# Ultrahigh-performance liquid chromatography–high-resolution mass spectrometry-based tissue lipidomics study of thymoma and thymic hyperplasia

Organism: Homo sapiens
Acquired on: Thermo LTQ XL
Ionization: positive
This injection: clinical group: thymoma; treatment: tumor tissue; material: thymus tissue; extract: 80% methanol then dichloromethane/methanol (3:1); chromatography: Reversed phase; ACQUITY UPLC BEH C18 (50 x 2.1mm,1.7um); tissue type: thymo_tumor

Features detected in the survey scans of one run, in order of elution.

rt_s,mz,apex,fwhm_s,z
593,709.513,9.0e3,19,-
593,754.617,8.1e3,16,-
596,826.628,2.8e4,14,1
596,708.509,1.8e4,27,-
596,768.522,9.6e3,7,-
597,100.111,1.2e4,13,-
598,145.169,4.9e4,18,-
598,436.341,2.9e4,14,-
598,872.649,2.3e4,17,1
598,780.633,1.2e4,18,1
598,104.106,8.8e3,21,-
599,429.404,5.2e4,17,-
600,324.216,9.8e3,9,-
600,530.346,8.5e3,21,-
604,802.630,1.3e4,16,1
605,771.572,6.1e4,18,-
606,552.533,9.7e3,16,-
606,684.243,8.5e3,6,-
607,812.669,2.3e4,10,1
608,684.174,1.8e4,5,-
609,812.649,8.5e4,16,1
609,712.233,7.6e4,16,-
609,835.664,3.1e4,15,1
609,812.688,2.7e4,18,1
609,684.226,2.3e4,12,1
609,715.230,1.6e4,14,-
609,685.228,1.6e4,7,-
609,685.185,1.3e4,15,-
609,841.637,1.1e4,18,-
609,814.594,1.0e4,17,-
609,541.536,8.4e3,9,-
609,790.516,7.8e3,15,-
610,834.594,3.1e4,15,-
610,812.539,2.9e4,11,1
610,816.624,2.3e4,15,-
610,813.679,1.5e4,13,1
610,812.458,1.1e4,14,3
610,746.621,2.6e4,6,-
610,812.697,2.3e4,15,1
610,812.517,1.8e4,17,1
